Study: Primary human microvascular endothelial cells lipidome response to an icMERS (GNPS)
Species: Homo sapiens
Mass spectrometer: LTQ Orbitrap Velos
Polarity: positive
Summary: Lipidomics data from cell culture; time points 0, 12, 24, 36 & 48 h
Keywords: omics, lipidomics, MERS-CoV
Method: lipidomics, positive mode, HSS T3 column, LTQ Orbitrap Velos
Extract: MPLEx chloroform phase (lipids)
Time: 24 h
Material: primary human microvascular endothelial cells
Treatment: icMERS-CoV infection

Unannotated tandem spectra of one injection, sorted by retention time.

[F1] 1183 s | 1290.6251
mz=562.1625, int=35
mz=693.4287, int=45
mz=800.8008, int=51
mz=816.7842, int=100
mz=987.6192, int=52
mz=1006.6783, int=88
mz=1102.9249, int=37
mz=1209.3402, int=39
mz=1255.5875, int=46
mz=1263.3184, int=93

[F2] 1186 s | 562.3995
mz=283.2915, int=18
mz=312.8998, int=6
mz=476.4070, int=9
mz=517.5024, int=6
mz=526.4340, int=5
mz=532.2061, int=6
mz=543.6758, int=7
mz=544.5133, int=16
mz=545.5236, int=17
mz=554.0170, int=100

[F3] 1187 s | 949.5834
mz=251.0342, int=7
mz=307.0906, int=12
mz=363.1744, int=55
mz=419.1624, int=53
mz=475.2213, int=100
mz=475.9788, int=2

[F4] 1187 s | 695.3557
mz=171.0729, int=5
mz=283.3316, int=7
mz=309.3557, int=6
mz=639.2607, int=11
mz=642.2570, int=4
mz=664.8398, int=8
mz=677.3320, int=12
mz=678.2903, int=36
mz=686.4577, int=100
mz=687.0634, int=46

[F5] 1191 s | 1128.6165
mz=519.5433, int=35
mz=520.3417, int=30
mz=657.4399, int=39
mz=659.5005, int=43
mz=834.6018, int=40
mz=883.2877, int=47
mz=1007.6082, int=28
mz=1082.7649, int=30
mz=1093.8375, int=95
mz=1111.2844, int=100

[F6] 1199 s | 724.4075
mz=539.3746, int=18
mz=638.4915, int=17
mz=661.4086, int=39
mz=664.4340, int=18
mz=679.3089, int=14
mz=689.5306, int=23
mz=694.7684, int=18
mz=706.7805, int=100
mz=707.6913, int=54
mz=715.8877, int=25

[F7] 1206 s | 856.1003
mz=340.0080, int=33
mz=436.1361, int=5
mz=454.1476, int=2
mz=481.4410, int=8
mz=482.0753, int=100
mz=500.0494, int=26
mz=671.5616, int=2
mz=769.6390, int=5
mz=838.6974, int=16
mz=839.3563, int=44

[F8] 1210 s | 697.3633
mz=323.2729, int=14
mz=565.3622, int=5
mz=610.5356, int=6
mz=637.4314, int=18
mz=639.3369, int=100
mz=665.8582, int=4
mz=679.6655, int=13
mz=680.5075, int=19
mz=685.6611, int=5
mz=688.7126, int=7

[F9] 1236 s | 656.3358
mz=580.5765, int=2
mz=598.6031, int=2
mz=600.2294, int=3
mz=611.4724, int=14
mz=638.6054, int=11
mz=639.3773, int=100

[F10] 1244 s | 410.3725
mz=289.1460, int=7
mz=350.4279, int=7
mz=352.3460, int=40
mz=354.3359, int=8
mz=364.4170, int=9
mz=365.3337, int=9
mz=369.1083, int=23
mz=374.4102, int=16
mz=392.3966, int=100
mz=393.3303, int=38

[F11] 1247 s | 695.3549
mz=283.3087, int=5
mz=309.3405, int=3
mz=570.8959, int=2
mz=635.4319, int=4
mz=639.3962, int=5
mz=664.7615, int=5
mz=677.8196, int=14
mz=678.5132, int=22
mz=686.6205, int=100
mz=687.8303, int=4

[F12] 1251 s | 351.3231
mz=109.1213, int=12
mz=123.1007, int=8
mz=127.1300, int=9
mz=191.2068, int=13
mz=229.1965, int=6
mz=239.2368, int=56
mz=293.2589, int=7
mz=295.2317, int=15
mz=315.3336, int=16
mz=333.3440, int=100

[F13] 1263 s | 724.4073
mz=637.5356, int=32
mz=638.5338, int=39
mz=643.5931, int=24
mz=661.5881, int=34
mz=666.5048, int=23
mz=688.9195, int=24
mz=689.6446, int=39
mz=706.6885, int=91
mz=707.5478, int=100
mz=715.8607, int=51

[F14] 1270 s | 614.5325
mz=140.1338, int=4
mz=363.3174, int=2
mz=460.4655, int=10
mz=475.4570, int=33
mz=501.5912, int=10
mz=502.4846, int=100
mz=503.4284, int=5
mz=597.5059, int=3
mz=599.5834, int=3

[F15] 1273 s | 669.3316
mz=181.0255, int=10
mz=245.0935, int=4
mz=283.1082, int=3
mz=301.1551, int=7
mz=313.1190, int=8
mz=369.1813, int=73
mz=501.1419, int=4
mz=557.2050, int=34
mz=613.2666, int=100
mz=669.3291, int=43

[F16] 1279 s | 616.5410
mz=140.1431, int=11
mz=141.1464, int=4
mz=461.4142, int=3
mz=462.4178, int=1
mz=476.4018, int=4
mz=477.4048, int=2
mz=502.4142, int=4
mz=503.4133, int=9
mz=504.4157, int=4
mz=616.5399, int=100

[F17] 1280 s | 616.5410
mz=140.1228, int=5
mz=461.4188, int=8
mz=462.4072, int=4
mz=475.4169, int=7
mz=476.4118, int=23
mz=477.3940, int=13
mz=502.4692, int=28
mz=503.4194, int=100
mz=504.3752, int=49
mz=600.5233, int=3

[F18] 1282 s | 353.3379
mz=109.1288, int=18
mz=123.1025, int=16
mz=137.1560, int=10
mz=151.1751, int=21
mz=165.1994, int=11
mz=191.2025, int=10
mz=193.2018, int=19
mz=317.3515, int=17
mz=335.4162, int=50
mz=336.3419, int=100

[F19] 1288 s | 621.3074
mz=353.1294, int=7
mz=396.3638, int=6
mz=507.4565, int=7
mz=508.3871, int=29
mz=509.4715, int=8
mz=565.2300, int=100
mz=566.2678, int=27
mz=603.5920, int=6
mz=612.2316, int=7
mz=612.9452, int=10

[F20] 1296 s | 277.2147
mz=111.1259, int=21
mz=135.1398, int=26
mz=149.0746, int=23
mz=151.0672, int=30
mz=165.0893, int=30
mz=175.1041, int=65
mz=193.1762, int=28
mz=203.1223, int=69
mz=221.2265, int=28
mz=259.1929, int=100

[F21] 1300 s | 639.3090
mz=369.1817, int=6
mz=393.0855, int=4
mz=394.0889, int=8
mz=395.0910, int=7
mz=526.1828, int=14
mz=527.1854, int=31
mz=582.2445, int=21
mz=583.2477, int=100
mz=611.3248, int=4
mz=639.3115, int=17

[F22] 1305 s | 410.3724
mz=336.3911, int=6
mz=352.3619, int=100
mz=353.4283, int=4
mz=364.3601, int=8
mz=365.3460, int=8
mz=369.2145, int=14
mz=374.4624, int=7
mz=391.4227, int=19
mz=392.3711, int=91
mz=393.2734, int=26

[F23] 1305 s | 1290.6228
mz=597.5236, int=55
mz=654.3387, int=69
mz=668.5734, int=49
mz=684.7623, int=52
mz=960.6770, int=100
mz=1125.5748, int=46
mz=1137.6298, int=100
mz=1220.9165, int=55
mz=1247.1023, int=49
mz=1255.7135, int=76

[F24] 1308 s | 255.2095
mz=143.1553, int=5
mz=171.1185, int=21
mz=173.2131, int=6
mz=185.1257, int=24
mz=195.1049, int=42
mz=199.1258, int=100
mz=213.1883, int=9
mz=219.1733, int=22
mz=227.2325, int=5
mz=237.2193, int=97

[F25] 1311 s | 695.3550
mz=283.3266, int=19
mz=284.1972, int=6
mz=583.4026, int=19
mz=639.4370, int=7
mz=649.7224, int=8
mz=660.6179, int=5
mz=677.6016, int=23
mz=678.5522, int=52
mz=686.7757, int=100
mz=687.5551, int=6

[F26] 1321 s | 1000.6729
mz=99.0435, int=4
mz=111.0435, int=2
mz=133.0855, int=5
mz=155.0698, int=3
mz=171.1375, int=30
mz=199.1688, int=4
mz=227.1999, int=39
mz=309.2776, int=100

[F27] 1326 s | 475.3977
mz=321.2669, int=14
mz=363.2576, int=46
mz=364.2366, int=5
mz=401.1953, int=3
mz=403.3740, int=4
mz=419.1743, int=100
mz=419.9010, int=3
mz=457.3157, int=6
mz=460.3670, int=12
mz=466.5222, int=3

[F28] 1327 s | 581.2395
mz=147.1169, int=8
mz=239.0468, int=9
mz=295.1092, int=4
mz=337.0234, int=47
mz=393.0860, int=58
mz=394.0893, int=5
mz=469.1175, int=30
mz=525.1798, int=100
mz=526.1832, int=16
mz=581.2421, int=83

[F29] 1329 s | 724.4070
mz=283.2780, int=22
mz=309.3088, int=21
mz=638.4333, int=38
mz=661.4230, int=48
mz=665.5176, int=26
mz=666.6455, int=21
mz=689.5860, int=27
mz=706.6435, int=100
mz=707.6085, int=88
mz=715.6957, int=52

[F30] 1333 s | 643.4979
mz=378.3018, int=6
mz=445.3405, int=11
mz=475.3465, int=4
mz=490.4503, int=4
mz=501.4342, int=4
mz=531.4194, int=100
mz=557.4821, int=19
mz=587.5134, int=3
mz=613.5502, int=5
mz=625.5358, int=3

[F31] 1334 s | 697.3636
mz=340.0383, int=11
mz=379.4229, int=10
mz=610.5200, int=27
mz=623.4453, int=10
mz=637.4712, int=53
mz=638.5082, int=27
mz=639.3931, int=42
mz=678.9012, int=12
mz=679.6762, int=40
mz=680.4720, int=100

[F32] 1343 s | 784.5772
mz=309.2560, int=46
mz=353.3656, int=3
mz=441.2114, int=3
mz=723.4936, int=2
mz=724.5253, int=3
mz=766.9439, int=13
mz=767.5797, int=100
mz=775.7027, int=3

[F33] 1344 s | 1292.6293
mz=810.1273, int=24
mz=975.0350, int=100
mz=1007.6226, int=34
mz=1017.6745, int=49
mz=1162.7229, int=31
mz=1183.3187, int=30
mz=1215.8762, int=39
mz=1232.6945, int=30
mz=1246.8584, int=64
mz=1258.1150, int=28

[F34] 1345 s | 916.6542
mz=309.2771, int=46
mz=335.3691, int=3
mz=353.2940, int=6
mz=441.4669, int=4
mz=485.3184, int=2
mz=591.4967, int=2
mz=637.3430, int=20
mz=855.7361, int=3
mz=856.6813, int=7
mz=899.6721, int=100

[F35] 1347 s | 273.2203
mz=135.1376, int=10
mz=147.1126, int=17
mz=159.1294, int=10
mz=165.0797, int=14
mz=189.1374, int=15
mz=191.1215, int=16
mz=203.2076, int=9
mz=217.2103, int=27
mz=245.2061, int=36
mz=255.2340, int=100

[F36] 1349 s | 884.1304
mz=339.9871, int=17
mz=482.0962, int=2
mz=510.0074, int=100
mz=528.0558, int=28
mz=854.2935, int=5
mz=865.7896, int=2
mz=866.9886, int=13

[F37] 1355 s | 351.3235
mz=109.0810, int=12
mz=123.1115, int=7
mz=127.1302, int=12
mz=151.1266, int=11
mz=191.2155, int=10
mz=239.2054, int=51
mz=293.2960, int=18
mz=295.2185, int=8
mz=315.3251, int=14
mz=333.3137, int=100

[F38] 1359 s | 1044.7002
mz=227.1679, int=4
mz=309.2624, int=43
mz=353.4164, int=2
mz=441.3301, int=2
mz=719.5428, int=4
mz=939.6849, int=2
mz=983.6667, int=2
mz=984.7302, int=11
mz=1026.2057, int=2
mz=1027.7321, int=100

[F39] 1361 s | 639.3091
mz=369.1813, int=5
mz=393.0854, int=5
mz=394.0887, int=7
mz=395.0905, int=6
mz=526.1823, int=14
mz=527.1851, int=31
mz=582.2443, int=21
mz=583.2473, int=100
mz=611.3253, int=4
mz=639.3108, int=17

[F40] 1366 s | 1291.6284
mz=504.5142, int=29
mz=592.7608, int=25
mz=623.6898, int=34
mz=647.1010, int=26
mz=743.3632, int=33
mz=1079.6473, int=28
mz=1133.8052, int=25
mz=1170.5492, int=25
mz=1215.8495, int=30
mz=1273.7749, int=100

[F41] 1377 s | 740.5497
mz=309.2917, int=45
mz=722.9575, int=12
mz=723.5901, int=100
mz=731.6721, int=5

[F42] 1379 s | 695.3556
mz=311.1904, int=9
mz=475.5044, int=12
mz=506.3960, int=10
mz=635.6313, int=39
mz=637.6935, int=9
mz=639.2366, int=12
mz=676.9645, int=11
mz=678.0857, int=70
mz=678.7374, int=100
mz=687.1309, int=58

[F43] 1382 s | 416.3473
mz=283.3528, int=19
mz=297.2944, int=57
mz=336.3780, int=46
mz=360.3549, int=15
mz=361.3057, int=17
mz=371.4102, int=15
mz=381.3882, int=29
mz=397.3278, int=10
mz=398.3704, int=84
mz=399.2913, int=100

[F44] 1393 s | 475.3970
mz=321.3383, int=13
mz=363.3397, int=49
mz=364.3086, int=6
mz=401.2107, int=2
mz=419.2290, int=100
mz=420.0470, int=4
mz=457.4220, int=6
mz=460.3824, int=12

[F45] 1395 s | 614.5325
mz=140.1152, int=5
mz=460.4370, int=10
mz=475.4086, int=30
mz=476.4480, int=3
mz=502.4271, int=100
mz=503.4001, int=10
mz=596.5093, int=19
mz=597.4425, int=6
mz=599.5201, int=3
mz=614.5242, int=67

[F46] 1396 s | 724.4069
mz=309.3869, int=53
mz=310.3352, int=28
mz=638.3550, int=25
mz=661.5822, int=22
mz=665.5527, int=21
mz=679.5547, int=23
mz=689.5486, int=26
mz=706.5878, int=75
mz=707.5244, int=100
mz=715.6182, int=74

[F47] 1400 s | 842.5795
mz=283.2224, int=28
mz=543.3438, int=3
mz=657.5784, int=6
mz=824.9111, int=11
mz=825.5884, int=100

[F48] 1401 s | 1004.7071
mz=309.2792, int=56
mz=335.2628, int=4
mz=353.2714, int=8
mz=397.2700, int=3
mz=441.2910, int=7
mz=485.3560, int=3
mz=679.5063, int=4
mz=943.6852, int=4
mz=987.1944, int=20
mz=987.8052, int=100

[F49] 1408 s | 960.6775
mz=309.2944, int=48
mz=335.3198, int=3
mz=353.2993, int=6
mz=397.3022, int=2
mz=441.3355, int=5
mz=485.3085, int=2
mz=635.4867, int=3
mz=899.7297, int=3
mz=900.7646, int=2
mz=943.6986, int=100

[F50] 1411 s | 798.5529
mz=283.2530, int=25
mz=780.9587, int=10
mz=781.5953, int=100

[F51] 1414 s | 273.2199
mz=127.0687, int=13
mz=147.1244, int=22
mz=149.1252, int=10
mz=159.1293, int=12
mz=165.1326, int=18
mz=191.1436, int=20
mz=201.2388, int=15
mz=217.1195, int=16
mz=245.2649, int=46
mz=255.2269, int=100

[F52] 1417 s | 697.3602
mz=133.0855, int=6
mz=199.1325, int=2
mz=309.2776, int=100
mz=310.2811, int=64
mz=376.2598, int=2

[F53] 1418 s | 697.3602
mz=283.2978, int=3
mz=309.2883, int=30
mz=310.2692, int=19
mz=323.3594, int=6
mz=610.5204, int=8
mz=637.4522, int=8
mz=639.3755, int=7
mz=678.7765, int=5
mz=679.5862, int=46
mz=680.5262, int=100

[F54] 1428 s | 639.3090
mz=337.0224, int=6
mz=338.0260, int=6
mz=393.0852, int=8
mz=394.0886, int=13
mz=395.0903, int=11
mz=526.1821, int=18
mz=527.1846, int=39
mz=582.2438, int=23
mz=583.2469, int=100
mz=639.3089, int=10

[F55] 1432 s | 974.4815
mz=309.2433, int=51
mz=446.4081, int=10
mz=637.4080, int=100
mz=654.4478, int=32
mz=656.4996, int=16
mz=657.2144, int=13
mz=659.3860, int=24
mz=852.4637, int=14
mz=956.9728, int=35
mz=957.6656, int=17

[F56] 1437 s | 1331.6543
mz=746.7878, int=50
mz=840.5851, int=43
mz=978.5507, int=47
mz=1107.6024, int=100
mz=1110.7368, int=33
mz=1194.1570, int=43
mz=1242.8101, int=42
mz=1245.6108, int=84
mz=1313.8063, int=41
mz=1314.7677, int=49

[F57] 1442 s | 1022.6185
mz=309.3771, int=17
mz=385.3367, int=18
mz=650.7899, int=13
mz=659.4843, int=12
mz=692.5840, int=14
mz=917.8964, int=14
mz=966.8793, int=19
mz=983.7971, int=19
mz=1004.7198, int=66
mz=1005.8773, int=100

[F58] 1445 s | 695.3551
mz=284.3546, int=4
mz=311.2592, int=15
mz=594.4832, int=9
mz=621.4772, int=5
mz=635.5018, int=35
mz=637.4347, int=38
mz=639.4310, int=5
mz=677.4954, int=23
mz=678.4955, int=100
mz=686.9857, int=67

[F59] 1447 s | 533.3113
mz=392.4438, int=13
mz=419.4466, int=19
mz=420.3193, int=55
mz=421.4086, int=32
mz=475.4794, int=19
mz=497.4881, int=13
mz=515.4032, int=100
mz=516.4167, int=24
mz=524.4597, int=8
mz=525.1431, int=8

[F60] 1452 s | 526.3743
mz=184.0412, int=14
mz=185.0658, int=5
mz=186.1021, int=4
mz=463.4158, int=4
mz=465.2432, int=2
mz=469.2065, int=4
mz=470.1314, int=16
mz=506.3983, int=3
mz=508.3959, int=100
mz=509.4087, int=7

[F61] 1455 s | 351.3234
mz=95.0850, int=16
mz=109.1007, int=49
mz=123.1164, int=34
mz=137.1321, int=15
mz=151.1476, int=23
mz=191.1788, int=11
mz=293.2831, int=52
mz=309.3144, int=44
mz=333.3132, int=20
mz=351.3222, int=100

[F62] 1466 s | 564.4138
mz=282.2797, int=3
mz=309.2749, int=5
mz=424.3133, int=2
mz=480.3618, int=100
mz=481.3478, int=7
mz=508.3678, int=44
mz=509.3497, int=4
mz=546.7404, int=10
mz=547.4236, int=27

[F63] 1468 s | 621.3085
mz=415.2691, int=3
mz=508.5319, int=3
mz=509.3879, int=3
mz=565.3029, int=100
mz=566.2727, int=32
mz=602.5973, int=2
mz=603.6141, int=8
mz=604.5425, int=3
mz=612.3567, int=10
mz=613.0917, int=3

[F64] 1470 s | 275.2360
mz=111.0953, int=15
mz=123.0839, int=35
mz=149.1355, int=16
mz=165.1171, int=21
mz=177.1632, int=12
mz=191.1553, int=43
mz=201.2412, int=15
mz=205.2148, int=14
mz=219.1150, int=14
mz=257.2416, int=100

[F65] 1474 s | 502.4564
mz=140.1449, int=8
mz=251.2342, int=3
mz=363.3737, int=46
mz=389.4714, int=9
mz=390.3932, int=100
mz=391.0402, int=3
mz=485.3573, int=3

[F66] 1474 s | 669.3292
mz=181.0255, int=4
mz=283.1085, int=3
mz=301.1548, int=3
mz=313.1188, int=6
mz=369.1813, int=49
mz=557.2046, int=25
mz=613.2665, int=100
mz=669.3287, int=72

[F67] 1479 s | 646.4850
mz=475.5027, int=9
mz=492.3591, int=5
mz=518.4276, int=10
mz=534.4045, int=100
mz=535.4319, int=5
mz=541.4934, int=10
mz=585.5325, int=5
mz=599.5293, int=21
mz=600.5994, int=5
mz=631.5437, int=20

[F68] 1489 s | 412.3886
mz=290.3545, int=16
mz=349.3249, int=8
mz=352.3457, int=11
mz=356.3626, int=36
mz=357.3417, int=9
mz=367.3717, int=21
mz=376.4438, int=11
mz=377.4570, int=12
mz=394.3271, int=100
mz=395.3911, int=88

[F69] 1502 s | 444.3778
mz=188.2000, int=16
mz=257.2650, int=11
mz=318.2480, int=21
mz=381.3171, int=21
mz=388.3777, int=29
mz=389.2892, int=29
mz=409.3366, int=23
mz=426.3341, int=100
mz=427.3857, int=78
mz=435.4197, int=14

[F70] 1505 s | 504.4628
mz=140.1029, int=6
mz=141.1075, int=5
mz=363.3174, int=12
mz=364.3374, int=38
mz=365.3435, int=22
mz=390.3469, int=31
mz=391.3546, int=100
mz=392.3433, int=61
mz=459.2873, int=21
mz=486.4835, int=5

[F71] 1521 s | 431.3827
mz=163.1290, int=13
mz=173.1525, int=31
mz=209.1490, int=11
mz=228.1839, int=30
mz=244.0951, int=100
mz=311.3748, int=9
mz=312.3196, int=14
mz=375.1980, int=15
mz=403.3562, int=10
mz=413.3141, int=32

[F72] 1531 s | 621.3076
mz=415.1711, int=2
mz=565.2758, int=100
mz=566.2432, int=18
mz=603.5295, int=3
mz=612.2696, int=5

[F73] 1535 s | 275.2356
mz=111.0881, int=20
mz=123.0751, int=37
mz=149.1952, int=26
mz=151.1660, int=14
mz=165.2025, int=33
mz=177.2261, int=19
mz=191.1562, int=70
mz=205.1617, int=13
mz=219.1603, int=19
mz=257.1957, int=100

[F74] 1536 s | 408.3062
mz=220.1450, int=18
mz=221.1473, int=70
mz=222.1599, int=21
mz=249.1664, int=23
mz=250.1682, int=81
mz=266.1402, int=59
mz=362.2985, int=59
mz=390.3876, int=100
mz=391.3566, int=23
mz=406.2724, int=34

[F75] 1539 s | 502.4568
mz=140.1222, int=8
mz=251.2268, int=4
mz=363.3513, int=51
mz=390.3795, int=100
mz=391.3559, int=3
mz=485.4669, int=3

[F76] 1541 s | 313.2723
mz=83.0914, int=7
mz=95.0884, int=10
mz=109.0698, int=10
mz=123.1130, int=6
mz=137.1555, int=5
mz=239.2180, int=23
mz=257.2613, int=31
mz=268.2630, int=6
mz=295.2216, int=16
mz=313.2684, int=100

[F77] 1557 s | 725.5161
mz=355.9491, int=7
mz=377.9347, int=7
mz=574.6168, int=12
mz=590.8296, int=14
mz=591.4395, int=7
mz=618.5786, int=6
mz=673.1486, int=6
mz=695.1657, int=10
mz=708.6537, int=11
mz=717.1781, int=100

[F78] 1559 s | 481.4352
mz=393.3492, int=12
mz=407.2687, int=6
mz=417.4411, int=7
mz=421.4132, int=10
mz=423.2641, int=10
mz=425.3224, int=5
mz=435.3839, int=19
mz=445.3505, int=16
mz=463.3431, int=100
mz=464.3579, int=34

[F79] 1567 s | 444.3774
mz=223.2072, int=20
mz=224.1954, int=26
mz=345.3146, int=37
mz=381.3185, int=47
mz=388.3687, int=57
mz=389.3285, int=53
mz=399.3798, int=24
mz=426.3718, int=100
mz=427.3573, int=97
mz=436.0109, int=26

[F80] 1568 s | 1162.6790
mz=307.2941, int=11
mz=824.6964, int=9
mz=877.5308, int=15
mz=1075.8329, int=9
mz=1117.1865, int=9
mz=1126.7024, int=10
mz=1130.7405, int=12
mz=1133.5123, int=14
mz=1144.5928, int=30
mz=1145.7157, int=100

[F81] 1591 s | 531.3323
mz=419.2870, int=100
mz=431.4445, int=3
mz=460.4336, int=3
mz=473.4686, int=10
mz=475.3505, int=63
mz=485.5455, int=4
mz=486.4235, int=4
mz=513.3650, int=41
mz=514.3669, int=9
mz=523.0767, int=3

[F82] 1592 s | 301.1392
mz=163.2094, int=19
mz=189.0936, int=26
mz=217.2232, int=71
mz=227.2543, int=21
mz=231.2301, int=32
mz=239.2280, int=16
mz=245.1350, int=100
mz=259.3203, int=16
mz=283.2919, int=100
mz=284.3228, int=75

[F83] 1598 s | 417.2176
mz=305.1886, int=4
mz=319.1826, int=4
mz=359.4187, int=2
mz=361.1731, int=100
mz=362.1657, int=3
mz=363.1482, int=11
mz=375.2217, int=7
mz=399.3468, int=10
mz=400.2094, int=2

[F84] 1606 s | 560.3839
mz=205.0975, int=13
mz=419.3653, int=48
mz=447.4982, int=15
mz=473.2821, int=24
mz=501.3425, int=24
mz=502.4873, int=14
mz=515.4182, int=100
mz=525.4297, int=16
mz=542.3375, int=82
mz=543.3120, int=90

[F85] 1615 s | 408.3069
mz=220.2486, int=21
mz=221.1884, int=100
mz=222.2358, int=22
mz=249.1956, int=37
mz=250.1880, int=85
mz=266.1824, int=69
mz=362.3267, int=70
mz=390.3642, int=100
mz=391.3173, int=33
mz=406.3163, int=45

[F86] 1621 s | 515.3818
mz=325.3367, int=2
mz=389.2052, int=5
mz=403.2453, int=12
mz=441.3048, int=19
mz=457.3267, int=4
mz=459.2345, int=100
mz=497.3109, int=30
mz=498.3229, int=10

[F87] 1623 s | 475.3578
mz=363.2936, int=2
mz=418.3924, int=7
mz=419.2547, int=27
mz=457.3473, int=13
mz=458.3401, int=100

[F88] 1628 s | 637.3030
mz=353.3001, int=2
mz=525.2501, int=3
mz=581.3028, int=100
mz=629.0373, int=11

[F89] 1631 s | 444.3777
mz=224.2410, int=25
mz=257.3140, int=28
mz=300.3574, int=27
mz=311.3231, int=37
mz=345.4094, int=23
mz=386.3605, int=23
mz=388.2158, int=43
mz=426.4092, int=100
mz=427.2743, int=52
mz=435.8662, int=27

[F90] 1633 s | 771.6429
mz=184.1411, int=12
mz=433.2775, int=19
mz=578.9315, int=15
mz=659.5815, int=24
mz=697.5966, int=15
mz=713.5359, int=34
mz=736.5447, int=100
mz=753.5640, int=52
mz=754.5934, int=73
mz=762.6553, int=24

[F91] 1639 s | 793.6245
mz=184.0761, int=17
mz=408.4410, int=43
mz=608.5477, int=100
mz=733.5366, int=55
mz=735.6310, int=28
mz=755.7475, int=23
mz=758.6367, int=27
mz=775.7407, int=78
mz=776.5834, int=64
mz=777.6559, int=23

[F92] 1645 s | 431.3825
mz=163.1515, int=12
mz=173.1542, int=25
mz=191.1640, int=8
mz=209.1151, int=11
mz=226.2061, int=12
mz=227.1615, int=7
mz=228.2003, int=39
mz=244.1606, int=100
mz=375.2304, int=12
mz=413.3526, int=35

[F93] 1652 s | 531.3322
mz=140.1066, int=21
mz=265.1768, int=10
mz=309.1606, int=6
mz=377.3008, int=13
mz=404.2752, int=9
mz=419.1968, int=7
mz=419.2991, int=100
mz=446.3593, int=9
mz=473.3946, int=9
mz=475.2597, int=36

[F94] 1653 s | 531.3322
mz=377.3329, int=7
mz=404.2536, int=4
mz=419.3391, int=100
mz=446.4757, int=13
mz=473.4804, int=10
mz=475.2576, int=54
mz=487.4921, int=3
mz=495.3550, int=3
mz=513.4621, int=37
mz=514.4424, int=7

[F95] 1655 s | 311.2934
mz=123.1014, int=9
mz=151.1952, int=11
mz=167.1201, int=10
mz=191.2002, int=10
mz=253.2393, int=10
mz=255.2315, int=11
mz=275.2426, int=33
mz=279.3046, int=10
mz=293.2692, int=100
mz=294.2550, int=24

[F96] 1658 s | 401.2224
mz=149.0593, int=1
mz=216.2312, int=1
mz=289.0974, int=1
mz=311.2934, int=28
mz=312.2969, int=8
mz=345.1604, int=24
mz=370.3669, int=1
mz=383.3287, int=1
mz=401.2226, int=100

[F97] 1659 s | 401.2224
mz=233.2260, int=5
mz=289.1697, int=4
mz=311.3460, int=86
mz=312.3226, int=31
mz=345.2460, int=100
mz=346.2535, int=7
mz=365.4301, int=4
mz=382.6791, int=6
mz=383.3873, int=30
mz=384.4008, int=6

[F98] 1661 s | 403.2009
mz=217.0874, int=8
mz=291.1096, int=6
mz=313.3859, int=2
mz=329.1400, int=4
mz=345.2372, int=2
mz=346.1964, int=4
mz=347.1705, int=100
mz=348.1679, int=3
mz=385.3132, int=37

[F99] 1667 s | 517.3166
mz=377.2196, int=20
mz=391.3333, int=11
mz=404.7947, int=10
mz=459.4723, int=11
mz=461.3786, int=39
mz=473.4141, int=11
mz=481.6771, int=19
mz=499.3907, int=100
mz=500.3746, int=22
mz=508.9161, int=11

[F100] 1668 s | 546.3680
mz=140.0603, int=15
mz=201.0551, int=15
mz=249.9040, int=15
mz=290.0766, int=17
mz=358.3635, int=16
mz=391.3527, int=100
mz=403.2028, int=61
mz=408.6734, int=18
mz=459.2595, int=22
mz=487.4063, int=25

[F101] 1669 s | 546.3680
mz=391.3630, int=28
mz=459.2501, int=31
mz=483.3648, int=9
mz=487.2249, int=22
mz=488.4920, int=9
mz=490.1919, int=10
mz=501.3795, int=10
mz=527.5362, int=13
mz=528.4821, int=76
mz=529.3790, int=100

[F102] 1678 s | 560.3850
mz=473.3896, int=12
mz=497.3832, int=10
mz=500.5912, int=11
mz=502.4966, int=17
mz=504.3825, int=9
mz=515.3188, int=87
mz=525.5355, int=11
mz=542.4412, int=63
mz=543.4096, int=100
mz=551.7736, int=15

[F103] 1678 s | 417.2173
mz=123.1163, int=3
mz=263.0458, int=12
mz=305.0927, int=40
mz=305.1288, int=14
mz=307.1086, int=8
mz=319.1077, int=12
mz=361.1574, int=100
mz=363.1703, int=7
mz=375.1706, int=5
mz=417.2176, int=48

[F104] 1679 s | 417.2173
mz=305.1004, int=2
mz=319.1633, int=4
mz=361.2004, int=100
mz=363.2565, int=7
mz=375.2171, int=5
mz=399.3145, int=13
mz=400.2853, int=3

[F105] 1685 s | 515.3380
mz=123.0803, int=4
mz=347.1389, int=7
mz=347.2899, int=5
mz=385.1916, int=6
mz=402.2975, int=5
mz=403.2018, int=29
mz=403.3047, int=6
mz=441.2538, int=53
mz=459.2646, int=100
mz=497.3172, int=5

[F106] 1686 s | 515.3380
mz=402.3808, int=3
mz=403.3738, int=12
mz=441.2354, int=18
mz=457.3876, int=3
mz=459.2358, int=100
mz=471.3968, int=3
mz=473.2393, int=3
mz=479.3760, int=4
mz=497.2995, int=39
mz=498.2929, int=8

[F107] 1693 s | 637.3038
mz=393.1151, int=3
mz=525.2184, int=3
mz=581.3307, int=100
mz=582.4120, int=5
mz=629.0346, int=25

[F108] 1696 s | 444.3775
mz=223.2017, int=20
mz=224.1402, int=12
mz=311.3223, int=27
mz=318.1914, int=17
mz=371.4012, int=9
mz=386.4663, int=12
mz=388.3283, int=21
mz=399.4060, int=10
mz=426.4822, int=100
mz=427.3621, int=60

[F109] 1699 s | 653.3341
mz=171.1752, int=10
mz=227.2235, int=16
mz=228.1870, int=8
mz=367.3573, int=8
mz=582.0146, int=10
mz=595.5766, int=14
mz=597.3734, int=100
mz=598.3823, int=25
mz=635.4736, int=9
mz=636.5729, int=8

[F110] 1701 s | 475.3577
mz=417.4084, int=4
mz=418.3105, int=9
mz=419.2484, int=36
mz=457.5514, int=15
mz=458.3427, int=100

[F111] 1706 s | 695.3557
mz=102.1272, int=100
mz=162.0923, int=8
mz=228.2009, int=5
mz=255.1231, int=3
mz=311.2933, int=33
mz=312.2972, int=31
mz=329.7455, int=3
mz=476.1068, int=4
mz=555.3297, int=4
mz=635.5222, int=5

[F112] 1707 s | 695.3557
mz=311.2519, int=20
mz=428.2592, int=12
mz=593.5692, int=9
mz=594.5458, int=19
mz=607.6436, int=9
mz=637.4833, int=15
mz=639.4065, int=25
mz=676.4863, int=14
mz=677.5449, int=49
mz=678.4715, int=100

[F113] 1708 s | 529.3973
mz=455.2679, int=13
mz=469.3659, int=13
mz=471.4624, int=14
mz=473.1693, int=57
mz=487.4702, int=11
mz=494.4888, int=19
mz=511.3945, int=100
mz=512.3951, int=25
mz=520.3602, int=14
mz=521.0278, int=13

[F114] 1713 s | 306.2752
mz=123.1400, int=13
mz=165.1261, int=15
mz=166.1763, int=17
mz=175.1215, int=10
mz=193.1507, int=11
mz=250.2444, int=24
mz=264.1806, int=10
mz=271.2481, int=12
mz=288.2788, int=100
mz=289.0785, int=51

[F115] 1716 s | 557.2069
mz=183.1899, int=9
mz=329.2592, int=3
mz=340.0645, int=11
mz=499.4299, int=3
mz=501.4709, int=4
mz=511.3669, int=2
mz=538.6548, int=8
mz=539.6320, int=34
mz=540.3284, int=100
mz=548.2393, int=2

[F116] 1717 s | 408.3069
mz=221.1724, int=24
mz=250.1943, int=34
mz=266.2637, int=25
mz=278.1442, int=17
mz=295.0879, int=59
mz=296.0727, int=100
mz=362.3646, int=37
mz=389.4126, int=18
mz=390.3710, int=87
mz=391.2697, int=17

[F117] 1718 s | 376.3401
mz=110.1128, int=4
mz=149.0837, int=4
mz=156.8685, int=5
mz=236.2788, int=46
mz=250.1688, int=100
mz=293.2019, int=12
mz=321.1317, int=71
mz=341.1762, int=7
mz=358.3450, int=38
mz=359.3448, int=56

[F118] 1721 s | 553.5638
mz=104.1064, int=46
mz=105.1095, int=10
mz=123.0410, int=4
mz=184.0727, int=100
mz=185.0759, int=22
mz=270.2783, int=9
mz=284.2937, int=30
mz=296.3298, int=3
mz=441.2191, int=3
mz=535.3936, int=16
